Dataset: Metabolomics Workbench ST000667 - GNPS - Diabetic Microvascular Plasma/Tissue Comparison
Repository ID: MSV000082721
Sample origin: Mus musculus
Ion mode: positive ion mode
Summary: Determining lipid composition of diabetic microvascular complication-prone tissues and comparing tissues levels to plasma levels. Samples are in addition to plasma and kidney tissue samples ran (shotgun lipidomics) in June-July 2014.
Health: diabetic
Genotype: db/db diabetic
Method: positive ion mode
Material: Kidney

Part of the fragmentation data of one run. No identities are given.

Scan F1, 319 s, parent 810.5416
623.502 13
624.504 24
625.510 100

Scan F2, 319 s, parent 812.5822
184.074 16
625.510 8
627.525 13
754.537 100
812.574 38

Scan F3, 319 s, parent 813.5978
184.073 16
597.492 5
754.545 7
755.535 100

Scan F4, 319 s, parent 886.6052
184.073 10
828.550 100
886.604 16

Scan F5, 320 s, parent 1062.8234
184.071 15
540.478 6
664.446 5
664.469 11
701.552 100
723.540 77
828.549 16
868.574 8
884.630 7
1062.824 34

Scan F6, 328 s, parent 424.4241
59.063 100
162.946 9
239.147 14
250.252 4
355.249 11
364.255 54
370.209 5
407.349 8
424.425 31

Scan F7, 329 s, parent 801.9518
184.074 80
185.077 5
599.500 26
600.495 11
618.456 32
646.471 8
736.417 5
742.449 20
742.534 12
743.545 100
780.552 66
781.558 67
784.502 19
784.527 5

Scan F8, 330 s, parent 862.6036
184.073 12
804.552 100
862.605 17

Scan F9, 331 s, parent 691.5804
184.074 100
185.077 32
186.078 14
673.557 5

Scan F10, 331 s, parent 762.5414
184.074 21
575.504 2
576.503 2
577.510 9
621.486 14
704.524 9
760.085 1
762.538 100

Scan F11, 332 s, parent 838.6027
184.075 20
649.518 13
780.548 100
804.555 5

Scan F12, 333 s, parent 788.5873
184.074 21
599.502 38
603.521 4
646.487 4
647.492 33
730.537 100
771.513 5

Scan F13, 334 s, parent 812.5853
184.074 15
625.516 14
626.519 20
627.525 89
671.496 6
754.535 100

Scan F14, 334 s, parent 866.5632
184.074 13
516.307 2
589.526 2
807.554 5
808.569 27
866.567 100

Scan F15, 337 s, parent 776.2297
184.073 10
223.062 6
281.050 13
297.082 5
341.017 13
355.069 34
371.100 37
429.087 18
445.122 18
503.106 15
519.137 6
730.535 22
741.190 11
776.227 100

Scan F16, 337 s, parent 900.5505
184.071 1
597.485 1
717.482 16
841.476 14
842.537 1
842.569 5
879.568 1
897.630 1
900.549 100

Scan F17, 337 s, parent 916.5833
590.315 2
638.529 2
639.506 3
717.490 2
733.515 13
857.434 3
857.472 4
857.513 17
857.560 2
857.585 2
858.560 3
858.581 6
899.541 4
916.578 100

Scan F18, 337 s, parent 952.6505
184.075 8
892.504 9
894.596 100
952.659 16

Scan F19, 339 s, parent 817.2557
184.073 100
185.076 9
621.486 63
693.486 11
756.547 39
757.556 34
758.559 46
762.507 73
778.540 41
779.539 35
780.550 13
781.565 9
802.542 8
817.255 18

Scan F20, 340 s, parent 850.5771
184.073 17
790.536 1
792.551 24
804.538 1
830.568 4
832.585 5
850.581 100

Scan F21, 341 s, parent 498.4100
89.072 6
165.090 100
193.083 41
211.093 26
211.105 19
390.976 12
463.367 36
463.385 27
463.411 10
481.398 10

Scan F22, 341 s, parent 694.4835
131.082 3
197.116 2
201.165 3
336.226 22
359.256 49
482.270 4
553.456 15
553.506 2
579.530 19
676.472 2
694.475 100

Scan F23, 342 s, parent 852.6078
184.073 10
647.496 8
669.483 100
793.474 100
830.567 7
831.568 19
832.574 14
833.580 5

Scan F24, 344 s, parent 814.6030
184.073 51
673.508 21
755.460 5
756.552 100
780.551 56
781.555 47

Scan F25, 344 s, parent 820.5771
184.073 29
621.491 5
762.501 4
762.532 1
792.552 33
793.557 22
820.581 100

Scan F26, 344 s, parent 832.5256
125.000 5
184.074 100
185.077 38
186.078 13
829.893 8

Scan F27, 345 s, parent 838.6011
184.073 18
695.499 5
696.503 11
697.507 82
780.552 100
830.569 15

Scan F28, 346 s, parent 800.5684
184.072 18
361.271 8
478.339 6
524.309 9
599.494 7
600.512 10
601.494 7
601.523 5
613.527 17
614.524 26
615.523 87
659.499 100
703.589 6
782.556 6

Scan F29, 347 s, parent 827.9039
184.072 100
185.075 12
619.467 9
644.476 18
669.487 11
756.552 31
757.559 19
768.452 10
780.549 7
781.555 9
802.529 37
805.554 18
806.565 59
807.563 67

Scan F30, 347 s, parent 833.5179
184.073 100
185.076 34
186.077 21

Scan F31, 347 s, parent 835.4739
124.995 4
184.072 100
185.077 18
186.078 19
187.078 7
188.077 5
649.494 9
649.526 4
650.523 88
777.548 7
832.591 5
832.839 11

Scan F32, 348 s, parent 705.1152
125.001 5
184.074 100
185.077 23
686.564 4

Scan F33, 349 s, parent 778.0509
184.073 100
185.076 7
542.485 8
666.463 9
703.575 13
704.568 5
725.559 32
726.552 5
756.550 37
757.550 28
758.553 23
758.589 6
778.048 11

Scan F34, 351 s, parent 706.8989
184.074 100
185.076 21
186.078 17

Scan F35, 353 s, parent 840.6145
184.073 15
782.566 100
840.610 18

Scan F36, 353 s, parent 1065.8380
184.072 16
666.483 9
703.571 100
725.556 67
726.558 8
1065.835 29

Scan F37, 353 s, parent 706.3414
184.074 100
185.076 5

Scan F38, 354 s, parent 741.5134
184.073 100
185.076 15
551.503 7
552.505 47
598.489 13
599.496 11
600.497 45

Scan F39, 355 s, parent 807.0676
125.000 5
184.073 100

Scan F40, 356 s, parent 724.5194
184.076 33
313.287 19
361.265 31
573.479 100
573.511 90
583.460 26
583.475 97

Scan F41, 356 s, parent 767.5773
577.517 13
578.520 100
750.531 7

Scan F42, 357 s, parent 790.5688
184.074 34
647.504 7
648.505 14
649.508 68
788.026 3
790.563 100

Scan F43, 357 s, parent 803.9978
184.073 100
185.076 10
620.470 6
647.498 6
648.501 51
649.513 48
745.561 76
756.547 22
757.547 9
782.564 75
783.572 93

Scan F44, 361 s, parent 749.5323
184.074 63
549.485 13
577.516 100
608.503 20
691.531 4
732.547 48

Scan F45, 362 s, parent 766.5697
184.074 20
338.276 3
577.517 19
623.500 5
624.505 9
625.508 50
766.562 100

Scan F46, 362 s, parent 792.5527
184.074 34
185.077 9
369.353 5
370.357 5
603.535 8
623.499 14
651.534 5
733.553 22
734.557 100
774.543 5

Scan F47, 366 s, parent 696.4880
119.085 2
133.099 2
238.255 7
269.227 3
336.228 25
361.273 47
392.259 2
555.476 16
696.491 100

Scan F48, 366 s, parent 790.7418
184.074 29
369.351 21
404.388 6
605.539 12
649.517 100
732.544 9

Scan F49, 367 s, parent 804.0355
184.073 100
185.078 5
605.532 17
649.514 52
782.541 10
782.572 99
783.565 32
784.597 61

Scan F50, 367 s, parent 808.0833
125.000 8
184.073 100
185.076 28
804.977 6

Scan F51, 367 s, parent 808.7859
125.000 8
184.073 100
185.076 52
186.078 28
805.978 17

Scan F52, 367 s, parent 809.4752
125.000 4
184.074 100
185.077 33
186.078 20

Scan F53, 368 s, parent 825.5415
184.072 4
478.269 2
478.330 15
514.305 3
550.330 18
551.334 3
623.504 5
661.420 2
697.423 5
806.552 7
807.543 2
807.560 7
808.587 5
825.543 100

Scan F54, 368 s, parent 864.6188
184.074 12
806.566 100
864.621 11

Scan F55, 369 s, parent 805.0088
184.073 70
185.076 10
599.504 5
621.485 50
745.474 41
758.570 18
759.572 19
782.565 44
783.568 100
784.573 90
785.576 34

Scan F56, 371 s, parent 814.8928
341.304 4
342.308 6
627.534 12
628.534 28
629.540 100
673.516 97
806.565 5

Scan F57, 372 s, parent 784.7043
125.001 6
184.074 100
185.077 52
186.078 24
782.059 11

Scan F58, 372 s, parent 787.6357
184.074 100
185.078 38
186.078 50
187.080 15
188.083 6
602.518 8
758.565 91
759.573 10
782.568 91
784.553 10
784.581 18
784.609 5
785.105 8

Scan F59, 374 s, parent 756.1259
184.072 100
185.080 15
614.512 13
735.555 7

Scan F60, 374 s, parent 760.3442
125.000 5
184.074 100
185.076 22
186.078 4

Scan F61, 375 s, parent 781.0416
146.981 14
184.074 50
575.504 34
591.535 50
597.481 94
624.500 8
625.503 11
721.473 100
722.569 9
758.563 21
759.571 33
760.568 30
761.564 8
781.032 8

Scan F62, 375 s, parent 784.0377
125.000 4
184.073 100
185.076 18

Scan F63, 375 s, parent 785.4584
184.073 100
185.076 25
186.077 12

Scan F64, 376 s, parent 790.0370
184.074 11
604.537 100
648.495 10
649.521 56
790.036 35

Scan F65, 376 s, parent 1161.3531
184.075 13
758.562 86
759.566 20
760.570 5
780.555 19
781.517 5
781.571 5
782.567 100
783.569 17
804.515 6
804.554 16
806.604 9

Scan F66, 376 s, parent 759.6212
125.001 8
184.074 100
185.077 42
757.137 14

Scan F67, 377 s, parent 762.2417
124.999 5
184.074 100
185.077 39
186.078 27
759.559 7

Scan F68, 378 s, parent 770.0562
170.059 5
184.075 19
313.273 10
314.278 6
599.499 12
600.507 100
623.501 59
626.516 17
627.519 6
628.522 31
758.568 32
759.558 5
764.519 19

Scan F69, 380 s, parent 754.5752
184.073 17
328.292 1
599.501 2
611.501 2
612.508 6
613.510 28
754.565 100

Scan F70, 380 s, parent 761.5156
184.073 100
185.077 35
186.078 24
187.018 5

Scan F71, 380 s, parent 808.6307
125.001 8
184.074 100
184.963 6
522.355 6
805.989 18

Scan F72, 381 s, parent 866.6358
184.073 13
808.582 100
866.634 13

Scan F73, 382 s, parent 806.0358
184.073 64
623.496 4
650.522 18
746.573 6
747.571 100
784.578 35
785.587 20
786.582 5

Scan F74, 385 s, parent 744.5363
313.271 5
314.279 5
315.279 7
575.495 19
600.504 11
601.506 46
602.511 29
603.509 91
744.531 100

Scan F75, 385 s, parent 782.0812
125.004 8
184.073 100
185.073 11
185.086 4
359.252 6
600.497 6
626.501 5
735.423 4

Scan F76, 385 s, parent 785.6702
125.000 6
184.073 100
185.076 38
783.063 13

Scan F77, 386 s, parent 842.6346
184.073 15
784.582 100
842.633 21

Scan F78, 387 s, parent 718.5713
184.074 31
575.500 8
576.504 14
577.509 78
718.565 100

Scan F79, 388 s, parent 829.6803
184.073 34
204.041 1
482.356 2
602.524 2
651.524 2
792.583 16
829.676 100

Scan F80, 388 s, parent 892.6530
184.072 15
793.599 8
834.600 100
892.652 6

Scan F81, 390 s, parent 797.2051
184.073 100
185.076 6
186.078 6

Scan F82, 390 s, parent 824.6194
184.072 17
625.517 10
766.569 100

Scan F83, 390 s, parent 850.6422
184.073 14
792.587 100
850.638 11

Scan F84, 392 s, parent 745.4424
184.073 76
185.076 17
478.322 9
551.513 7
573.490 9
602.522 42
603.524 76
604.527 100
734.570 97
735.570 59
736.552 21
736.575 44
737.569 44
738.575 22

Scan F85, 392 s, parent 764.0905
124.999 19
184.074 100
579.510 7
579.535 41
601.505 14
623.475 21
623.511 64
625.501 29
625.530 14
626.515 36
734.550 16
734.573 16
735.609 93

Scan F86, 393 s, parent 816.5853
184.073 12
631.562 4
675.534 54
756.546 4
816.579 100

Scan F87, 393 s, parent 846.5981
184.074 15
367.188 2
786.476 31
846.599 100

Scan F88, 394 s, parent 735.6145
86.098 4
125.001 10
184.074 100
184.850 4
184.963 8
185.076 42
497.343 5
733.215 16

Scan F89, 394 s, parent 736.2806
125.000 5
184.074 100
185.077 22

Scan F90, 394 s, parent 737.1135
125.000 4
184.074 100
185.076 32
186.078 14

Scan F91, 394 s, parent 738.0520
124.999 4
184.073 100
185.076 41
186.078 30
187.080 4
